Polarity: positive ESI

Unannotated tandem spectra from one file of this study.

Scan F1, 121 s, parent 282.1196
m/z	I
136.062	100
282.121	41

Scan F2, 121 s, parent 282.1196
m/z	I
136.062	100
282.120	39

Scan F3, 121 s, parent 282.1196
m/z	I
136.062	100
282.120	40

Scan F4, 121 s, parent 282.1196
m/z	I
136.062	100
282.119	40

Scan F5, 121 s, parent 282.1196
m/z	I
136.062	100
282.120	35

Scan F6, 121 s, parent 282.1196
m/z	I
136.062	100
282.120	37

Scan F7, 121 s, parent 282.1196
m/z	I
282.120	100

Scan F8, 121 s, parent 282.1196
m/z	I
136.062	100
282.120	7

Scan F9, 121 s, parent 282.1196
m/z	I
136.062	100
282.120	7

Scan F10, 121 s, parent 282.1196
m/z	I
136.062	100
282.120	7

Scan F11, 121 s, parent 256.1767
m/z	I
256.177	100

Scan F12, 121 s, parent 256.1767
m/z	I
98.060	31
169.134	49
197.129	68
256.177	100

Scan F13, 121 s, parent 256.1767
m/z	I
98.060	31
169.134	48
197.129	62
256.177	100

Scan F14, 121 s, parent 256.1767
m/z	I
197.129	65
256.177	100

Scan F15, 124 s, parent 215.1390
m/z	I
215.139	100

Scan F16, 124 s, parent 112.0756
m/z	I
112.076	100

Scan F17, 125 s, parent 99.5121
m/z	I
98.512	100
99.512	68

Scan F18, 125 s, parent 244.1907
m/z	I
144.102	28
244.191	100

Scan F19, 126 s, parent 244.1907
m/z	I
144.102	27
244.191	100

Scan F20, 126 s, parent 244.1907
m/z	I
144.102	27
244.191	100

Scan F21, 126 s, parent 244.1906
m/z	I
144.102	27
244.191	100

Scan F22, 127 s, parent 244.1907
m/z	I
144.102	26
244.191	100

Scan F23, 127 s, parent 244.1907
m/z	I
244.191	100

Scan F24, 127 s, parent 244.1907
m/z	I
87.044	84
244.191	100

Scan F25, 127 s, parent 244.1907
m/z	I
87.044	88
244.191	100

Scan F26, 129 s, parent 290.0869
m/z	I
226.071	95
290.087	100

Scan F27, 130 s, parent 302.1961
m/z	I
202.107	30
302.196	100

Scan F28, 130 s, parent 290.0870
m/z	I
290.087	100

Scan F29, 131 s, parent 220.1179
m/z	I
220.118	100

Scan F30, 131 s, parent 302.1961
m/z	I
202.107	28
302.196	100

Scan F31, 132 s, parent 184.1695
m/z	I
102.091	100
184.170	63

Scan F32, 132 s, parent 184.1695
m/z	I
102.091	100
184.170	67

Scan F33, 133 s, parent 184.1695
m/z	I
102.091	100
184.170	20

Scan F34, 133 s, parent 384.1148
m/z	I
252.073	100
384.115	98

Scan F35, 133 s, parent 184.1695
m/z	I
102.091	100
184.170	58

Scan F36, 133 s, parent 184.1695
m/z	I
102.091	100
184.170	78

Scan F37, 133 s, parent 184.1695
m/z	I
102.091	100
184.170	66

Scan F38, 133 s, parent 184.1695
m/z	I
102.091	100
184.170	62

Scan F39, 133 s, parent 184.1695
m/z	I
102.091	100
184.170	73

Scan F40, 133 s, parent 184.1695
m/z	I
102.091	100
184.170	69

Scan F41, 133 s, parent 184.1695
m/z	I
102.091	100
184.170	71

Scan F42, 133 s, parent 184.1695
m/z	I
102.091	100
184.170	74

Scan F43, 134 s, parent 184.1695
m/z	I
184.170	100

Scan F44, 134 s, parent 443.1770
m/z	I
110.071	31
156.077	58
269.161	48
443.177	100

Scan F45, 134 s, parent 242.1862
m/z	I
225.160	47
242.186	100

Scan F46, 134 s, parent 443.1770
m/z	I
110.071	32
156.077	58
269.161	45
443.177	100

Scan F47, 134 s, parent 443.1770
m/z	I
110.071	29
156.077	68
269.161	20
443.177	100

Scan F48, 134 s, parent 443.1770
m/z	I
86.096	32
110.071	100
156.077	66
269.161	26
443.177	41

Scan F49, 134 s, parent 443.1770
m/z	I
86.096	20
110.071	100
156.077	56
269.161	40
443.177	28

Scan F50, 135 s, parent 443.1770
m/z	I
86.096	9
110.071	25
156.077	58
269.161	21
443.177	100

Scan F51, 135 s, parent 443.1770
m/z	I
110.071	34
156.077	64
269.161	49
443.177	100

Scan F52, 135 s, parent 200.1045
m/z	I
127.089	12
155.111	15
156.087	69
200.105	100

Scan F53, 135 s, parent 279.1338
m/z	I
279.134	100

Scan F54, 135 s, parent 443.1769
m/z	I
86.096	8
110.071	28
156.077	57
269.161	25
443.177	100

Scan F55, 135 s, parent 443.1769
m/z	I
110.071	28
156.077	51
269.161	42
443.177	100

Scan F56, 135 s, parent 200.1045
m/z	I
127.089	13
155.111	15
156.087	73
200.105	100

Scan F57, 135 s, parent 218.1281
m/z	I
130.065	8
156.087	30
160.066	14
200.105	100

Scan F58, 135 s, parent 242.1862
m/z	I
242.186	100

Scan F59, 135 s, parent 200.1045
m/z	I
127.089	12
155.111	14
156.087	69
200.105	100

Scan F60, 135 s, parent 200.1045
m/z	I
127.089	9
153.096	1
154.104	2
155.111	11
156.087	62
171.108	1
182.094	5
200.105	100

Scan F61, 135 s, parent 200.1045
m/z	I
127.089	12
153.096	2
154.103	2
155.111	13
156.087	70
182.094	5
200.105	100

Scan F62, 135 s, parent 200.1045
m/z	I
127.089	14
155.111	15
156.087	75
200.105	100

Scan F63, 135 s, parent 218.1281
m/z	I
127.089	2
142.108	2
155.111	5
156.087	30
171.120	4
172.133	1
182.094	2
200.105	100
218.127	18

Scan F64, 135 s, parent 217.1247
m/z	I
126.085	9
127.089	46
142.108	12
154.105	11
155.084	24
155.111	23
156.087	100
182.094	9
199.102	32
200.105	91

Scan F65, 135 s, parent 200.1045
m/z	I
98.078	2
124.085	6
126.100	6
127.089	81
153.096	8
154.104	14
155.112	28
156.087	100
182.094	9
200.105	62

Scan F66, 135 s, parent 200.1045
m/z	I
124.084	5
126.100	6
127.089	80
153.096	7
154.104	15
155.112	28
156.087	100
182.094	10
200.105	60

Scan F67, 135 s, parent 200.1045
m/z	I
127.089	90
154.104	17
155.111	30
156.087	100
200.105	59

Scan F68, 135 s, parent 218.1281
m/z	I
127.089	31
142.108	9
153.096	4
154.103	4
155.111	17
156.087	78
171.120	9
182.094	7
200.105	100
218.129	4

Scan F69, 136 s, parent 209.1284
m/z	I
209.128	100

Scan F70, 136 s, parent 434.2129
m/z	I
129.102	15
147.113	27
260.197	74
434.214	100

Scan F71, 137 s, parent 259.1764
m/z	I
259.176	100

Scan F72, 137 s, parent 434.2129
m/z	I
129.102	14
147.113	25
260.197	73
434.215	100

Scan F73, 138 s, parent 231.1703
m/z	I
86.096	100
231.170	36

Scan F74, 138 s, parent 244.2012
m/z	I
92.110	100
244.201	34

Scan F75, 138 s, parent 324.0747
m/z	I
278.069	100

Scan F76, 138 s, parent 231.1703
m/z	I
86.096	100
231.170	36

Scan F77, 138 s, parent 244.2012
m/z	I
92.110	100
244.201	27

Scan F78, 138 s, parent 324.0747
m/z	I
324.075	100

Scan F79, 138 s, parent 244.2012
m/z	I
74.087	11
92.110	100
244.201	7

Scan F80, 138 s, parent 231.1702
m/z	I
231.170	100

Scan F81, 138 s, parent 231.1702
m/z	I
86.096	100
231.170	33

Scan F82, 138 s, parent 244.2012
m/z	I
92.110	100
244.201	38

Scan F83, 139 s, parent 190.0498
m/z	I
172.039	34
190.050	100

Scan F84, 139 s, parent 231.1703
m/z	I
86.096	100
231.170	33

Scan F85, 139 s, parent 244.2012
m/z	I
231.170	24
232.174	3
244.201	100

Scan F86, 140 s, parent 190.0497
m/z	I
144.044	35
190.050	100

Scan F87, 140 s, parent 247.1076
m/z	I
247.108	100

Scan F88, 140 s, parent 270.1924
m/z	I
270.192	100

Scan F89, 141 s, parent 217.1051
m/z	I
195.123	88
196.126	7
197.129	9
217.105	100

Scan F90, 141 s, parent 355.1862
m/z	I
82.065	23
128.071	73
136.062	14
210.112	27
355.186	100

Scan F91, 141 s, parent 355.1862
m/z	I
355.186	100

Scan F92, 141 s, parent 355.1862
m/z	I
128.071	13
136.062	5
210.113	8
355.187	100

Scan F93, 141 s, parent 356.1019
m/z	I
97.028	9
128.071	13
136.062	100
356.104	7

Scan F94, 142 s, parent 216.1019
m/z	I
216.102	100

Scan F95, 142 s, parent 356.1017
m/z	I
356.102	100

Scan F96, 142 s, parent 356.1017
m/z	I
97.028	9
136.062	100
310.092	8
356.103	61

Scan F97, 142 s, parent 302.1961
m/z	I
302.196	100

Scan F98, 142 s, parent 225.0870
m/z	I
207.077	100
225.088	77

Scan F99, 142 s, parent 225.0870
m/z	I
207.077	100
225.088	77

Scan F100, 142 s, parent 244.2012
m/z	I
59.068	10
77.091	100
92.110	28
139.119	4
244.201	8

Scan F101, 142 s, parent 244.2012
m/z	I
77.091	81
92.110	100
244.202	16

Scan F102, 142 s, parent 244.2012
m/z	I
77.091	57
92.110	100
244.201	68

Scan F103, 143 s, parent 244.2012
m/z	I
77.091	100
92.110	45
139.119	8
197.192	6
244.201	57

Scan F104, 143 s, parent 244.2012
m/z	I
77.091	75
92.110	100
244.201	73

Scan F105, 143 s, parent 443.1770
m/z	I
110.071	25
156.077	61
269.161	24
443.177	100

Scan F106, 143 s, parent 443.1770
m/z	I
86.096	43
110.071	100
156.077	67
269.161	26
443.177	39

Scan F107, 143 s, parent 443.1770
m/z	I
86.096	12
110.071	23
156.077	60
269.161	24
443.177	100

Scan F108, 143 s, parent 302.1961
m/z	I
102.091	100
302.196	64

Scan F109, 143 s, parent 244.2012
m/z	I
77.091	93
92.110	100

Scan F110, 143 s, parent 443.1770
m/z	I
86.096	12
110.071	23
156.077	57
269.161	21
443.177	100

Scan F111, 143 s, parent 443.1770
m/z	I
110.071	100
156.077	67

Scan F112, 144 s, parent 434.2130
m/z	I
434.213	100

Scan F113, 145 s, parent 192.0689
m/z	I
192.069	100

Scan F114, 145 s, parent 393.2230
m/z	I
393.223	100

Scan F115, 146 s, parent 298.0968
m/z	I
136.062	100
298.097	45

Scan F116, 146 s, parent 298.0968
m/z	I
136.062	100
298.097	43

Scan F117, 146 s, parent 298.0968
m/z	I
136.062	100
298.097	46

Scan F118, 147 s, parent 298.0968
m/z	I
298.097	100
